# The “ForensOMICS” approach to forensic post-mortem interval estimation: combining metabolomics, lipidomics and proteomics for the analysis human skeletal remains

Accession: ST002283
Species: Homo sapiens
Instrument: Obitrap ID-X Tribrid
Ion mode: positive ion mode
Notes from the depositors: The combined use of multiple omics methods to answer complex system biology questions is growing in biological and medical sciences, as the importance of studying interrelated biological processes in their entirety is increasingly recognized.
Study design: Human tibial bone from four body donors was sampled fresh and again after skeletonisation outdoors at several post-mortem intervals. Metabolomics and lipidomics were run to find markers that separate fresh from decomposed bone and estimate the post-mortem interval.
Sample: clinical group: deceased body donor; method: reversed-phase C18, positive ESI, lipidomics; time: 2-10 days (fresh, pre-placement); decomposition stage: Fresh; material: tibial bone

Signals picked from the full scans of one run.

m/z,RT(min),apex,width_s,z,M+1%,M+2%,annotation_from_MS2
968.811,8.68,2.4e6,11,1,54,14,
962.765,8.72,3.8e6,25,-,-,-,
988.781,8.75,2.4e6,23,-,-,-,
726.589,8.75,1.8e6,5,1,56,43,
975.806,8.77,3.0e6,22,-,-,-,
948.786,8.78,1.2e7,18,1,60,-,
976.817,8.78,5.2e6,18,1,59,-,
824.697,8.78,2.5e6,13,1,49,-,
994.826,8.78,1.9e6,17,1,46,-,
937.752,8.78,1.8e6,24,-,-,-,
752.604,8.78,1.8e6,5,1,61,-,
754.620,8.80,2.2e6,6,1,50,-,
820.667,8.81,2.0e6,6,1,65,-,
970.770,8.81,2.6e6,16,1,70,-,
804.672,8.83,1.8e6,11,-,-,-,
776.641,8.85,1.8e6,10,1,50,-,
739.629,8.86,3.0e6,11,1,70,-,
972.735,8.86,2.8e6,5,1,67,23,C54H101NO13 [M+H]+
565.567,8.86,2.3e6,5,1,38,-,C36H73N2O2+
610.625,8.86,1.7e6,5,-,-,-,
766.655,8.89,6.4e6,10,1,47,-,
738.626,8.89,5.1e6,11,-,-,-,
792.671,8.91,1.0e7,10,1,48,13,
946.719,8.91,2.1e6,4,1,49,47,C52H99NO13 [M+H]+
850.712,8.92,3.4e6,18,1,48,-,
822.682,8.92,3.0e6,14,1,56,-,
780.635,8.94,1.7e6,6,1,54,-,
813.685,8.97,1.9e8,5,1,53,14,
835.667,8.97,7.5e6,4,1,48,13,C47H93N2NaO6P+
848.697,8.97,4.3e6,11,1,55,-,
764.641,8.98,1.0e7,11,1,49,-,
809.652,8.99,4.7e6,5,1,47,15,
787.669,9.00,1.2e8,6,1,51,14,
790.656,9.02,9.7e6,11,1,55,-,
818.687,9.03,7.0e6,9,1,59,18,
756.635,9.03,3.4e6,5,1,50,17,
796.666,9.05,2.5e6,12,1,57,-,
768.635,9.05,2.1e6,6,1,49,-,
876.728,9.06,3.3e6,18,1,61,-,
784.661,9.06,3.1e6,15,-,-,-,
794.651,9.06,2.3e6,7,1,59,-,C47H84O8 [M+NH4]+
662.573,9.10,2.9e6,5,1,40,14,DG 38:4; C41H72O5 [M+NH4]+
940.781,9.11,5.0e6,16,1,57,22,
898.770,9.11,2.2e6,6,1,59,17,
874.713,9.11,3.5e6,17,1,53,-,
612.557,9.12,1.9e7,5,1,41,9,DG 34:1; C37H70O5 [M+NH4]+
924.786,9.12,1.3e7,7,1,53,20,
577.520,9.12,6.8e6,4,1,45,8,C37H70O5 [M+H-H2O]+
902.744,9.12,6.0e6,14,1,60,-,
617.512,9.12,4.6e6,5,1,37,11,
548.505,9.12,4.0e6,4,1,48,-,
923.774,9.12,3.3e6,20,-,-,-,
738.625,9.12,3.2e6,10,1,52,-,
901.731,9.12,2.5e6,17,-,-,-,
770.651,9.12,2.1e6,6,1,61,21,
953.819,9.12,1.9e6,16,1,23,-,
816.674,9.12,1.7e6,6,1,56,-,
603.536,9.16,9.0e6,6,1,44,12,C39H71O4+
638.573,9.17,5.2e7,6,1,44,11,DG 36:2; C39H72O5 [M+NH4]+
782.651,9.17,1.6e7,5,1,54,-,
950.802,9.17,1.2e7,16,1,61,-,
643.528,9.17,5.6e6,6,1,44,12,
754.656,9.17,3.7e6,5,1,49,-,
938.766,9.17,3.4e6,20,1,60,-,
918.739,9.17,3.2e6,9,1,60,-,
832.702,9.17,2.0e6,30,-,-,-,
810.680,9.18,7.9e6,5,1,45,12,
966.796,9.18,6.4e6,18,1,59,-,
922.770,9.18,5.7e6,22,-,-,-,
840.693,9.18,4.1e6,6,1,64,-,
808.667,9.20,1.7e7,6,1,53,-,
928.759,9.20,8.9e6,16,1,55,-,
666.604,9.20,5.9e6,5,1,42,11,
836.698,9.20,5.8e6,6,1,52,21,
949.790,9.20,4.4e6,23,-,-,-,
780.672,9.20,4.0e6,7,1,50,-,
816.704,9.20,3.7e6,5,1,25,-,
868.723,9.20,3.6e6,7,1,59,23,
965.784,9.20,2.5e6,22,-,-,-,
926.745,9.21,6.9e6,17,1,69,-,
789.685,9.24,6.0e6,5,1,49,13,C45H93N2O6P [M+H]+
664.588,9.24,2.4e6,6,1,47,-,DG 38:3; C41H74O5 [M+NH4]+
804.672,9.24,2.3e6,10,1,58,-,
968.808,9.24,2.1e6,19,-,-,-,
977.821,9.24,2.0e6,15,-,-,-,
830.688,9.27,2.5e6,10,1,55,-,
952.813,9.29,4.4e6,16,-,-,-,
827.701,9.29,2.0e6,7,1,53,18,
978.832,9.30,3.4e6,13,1,64,-,
594.583,9.31,6.3e6,5,1,39,8,
576.572,9.31,2.4e6,5,1,41,-,
900.729,9.31,4.1e6,18,-,-,-,
964.781,9.31,4.0e6,23,-,-,-,
646.614,9.32,1.6e7,4,1,45,9,Cer 42:3;O2; C42H79NO3 [M+H]+
628.603,9.32,4.2e6,4,1,41,15,C42H78NO2+
972.786,9.32,3.6e6,25,1,60,-,
992.811,9.32,1.9e6,15,1,57,-,
801.685,9.33,3.1e7,5,1,49,15,
858.718,9.33,3.0e6,12,1,58,-,
976.816,9.33,2.9e6,24,-,-,-,
752.641,9.35,2.1e6,11,1,50,-,
602.588,9.36,2.1e6,5,1,46,-,
620.598,9.37,7.3e6,5,1,41,12,
954.776,9.37,4.6e6,15,1,71,-,
884.734,9.38,2.9e6,10,1,60,-,
806.687,9.38,2.5e6,12,1,59,-,
818.687,9.38,2.2e6,16,-,-,-,
824.698,9.39,2.8e6,10,-,-,-,
778.656,9.39,2.5e6,15,-,-,-,
740.641,9.41,2.6e6,10,1,58,15,
768.667,9.42,4.0e6,10,1,34,12,
850.713,9.43,8.5e6,11,1,57,-,
980.809,9.46,2.3e6,17,-,-,-,
878.742,9.48,9.8e6,15,1,49,-,
910.750,9.48,3.1e6,9,-,-,-,
846.718,9.48,2.2e6,17,-,-,-,
766.656,9.50,1.9e7,10,1,50,-,
794.686,9.50,1.6e7,10,1,52,14,
911.752,9.50,2.0e6,8,-,-,-,
876.729,9.52,2.1e7,10,1,58,-,C53H98NO8+
820.703,9.52,1.4e7,9,1,53,-,C50H94NO7+
1006.828,9.52,3.4e6,16,1,66,-,
974.751,9.52,3.1e6,5,1,69,-,Hex2Cer 42:1;O2; C54H103NO13 [M+H]+
881.684,9.52,2.1e6,10,1,44,-,
1034.859,9.52,1.8e6,17,-,-,-,
792.672,9.53,1.9e7,10,1,52,-,
822.711,9.55,2.3e6,11,-,-,-,
904.759,9.56,2.4e7,14,1,54,-,
880.756,9.56,2.6e6,15,1,55,-,
909.715,9.56,1.9e6,15,-,-,-,
634.614,9.58,3.4e6,4,1,48,13,
834.718,9.58,3.3e6,12,1,64,-,
841.716,9.59,2.0e6,5,1,62,-,C49H98N2O6P+
902.745,9.59,3.3e7,10,1,68,-,C55H96O8 [M+NH4]+
931.778,9.59,1.8e7,14,1,91,-,
906.772,9.59,1.1e7,9,-,-,-,
907.700,9.59,2.9e6,9,-,-,-,
992.846,9.59,2.8e6,12,1,60,22,
1019.868,9.59,1.9e6,14,-,-,-,
964.818,9.61,4.2e6,11,1,61,-,
815.700,9.63,1.3e8,5,1,52,15,SM 42:1;O2; C47H95N2O6P [M+H]+
929.763,9.63,2.9e7,10,-,-,-,
837.682,9.63,4.3e6,5,1,43,12,
784.666,9.63,1.8e6,5,1,58,-,
608.598,9.64,2.1e6,5,1,38,-,Cer 39:1;O2; C39H77NO3 [M+H]+
928.760,9.66,4.7e7,11,-,-,-,
930.774,9.66,3.2e7,14,-,-,-,
956.791,9.66,2.1e7,12,1,64,-,
958.804,9.66,1.5e7,12,1,56,-,
990.833,9.66,5.1e6,13,1,72,-,
810.682,9.66,3.7e6,10,1,53,-,HexCer 42:2;O2; C48H91NO8 [M+H]+
935.729,9.66,3.0e6,13,1,58,-,
1018.864,9.66,2.7e6,14,-,-,-,
933.715,9.67,3.2e6,16,1,66,-,
886.749,9.72,1.0e7,18,-,-,-,C55H96O7 [M+NH4]+
960.819,9.72,5.2e6,5,-,-,-,
915.782,9.72,3.7e6,18,1,32,-,
952.816,9.72,2.7e6,7,1,58,20,
860.733,9.72,7.2e6,17,1,58,-,
940.796,9.75,8.4e6,15,-,-,-,
640.588,9.80,4.4e6,6,1,47,10,DG 36:1; C39H74O5 [M+NH4]+
832.703,9.81,3.1e6,9,1,64,-,
890.745,9.81,2.4e6,11,1,53,-,
918.775,9.81,2.1e6,11,1,60,-,
942.803,9.81,2.0e6,16,1,26,55,
887.752,9.81,6.1e6,18,-,-,-,
912.765,9.83,1.5e7,15,1,66,-,
941.799,9.83,5.2e6,15,-,-,-,
726.640,9.83,3.4e6,6,1,50,16,
858.718,9.83,3.4e6,11,1,52,-,
698.609,9.83,2.7e6,6,1,60,15,C45H80NO4+
817.715,9.84,3.0e6,6,1,49,18,
812.697,9.84,2.8e6,5,1,53,16,HexCer 42:1;O2; C48H93NO8 [M+H]+
1010.856,9.87,3.2e6,11,1,50,-,
648.630,9.87,5.3e7,4,1,47,12,Cer 42:2;O2; C42H81NO3 [M+H]+
630.619,9.87,1.4e7,4,1,46,-,C42H80NO2+
632.633,9.87,6.4e6,4,1,46,11,
670.612,9.87,3.7e6,4,1,48,13,
938.779,9.87,2.9e6,16,1,79,-,
693.687,9.87,1.7e6,4,1,56,17,
954.775,9.89,5.0e6,26,1,63,-,
884.734,9.89,3.0e6,12,1,66,-,
734.021,9.89,2.0e6,7,-,-,-,
606.618,9.92,5.5e6,5,1,54,11,C40H80NO2+
622.614,9.93,3.0e7,5,1,47,11,Cer 40:1;O2; C40H79NO3 [M+H]+
604.603,9.93,1.1e7,4,1,41,-,C40H78NO2+
982.823,9.93,3.9e6,16,1,79,-,
922.770,9.93,2.8e6,21,1,59,-,
1036.875,9.93,2.3e6,12,-,-,-,
829.716,9.93,2.1e6,6,1,59,18,
644.596,9.93,1.9e6,5,1,44,11,
878.744,9.94,4.2e7,11,1,59,-,
852.728,9.94,9.9e6,10,-,-,-,
881.761,9.94,5.0e6,12,-,-,-,
1008.843,9.94,4.9e6,15,1,63,-,
949.789,9.94,2.5e6,18,-,-,-,
883.700,9.94,2.4e6,9,1,31,-,
907.777,9.99,1.8e7,15,-,-,-,
909.715,9.99,5.6e6,11,-,-,-,
910.750,9.99,3.5e6,14,1,63,-,C55H101NNaO7+
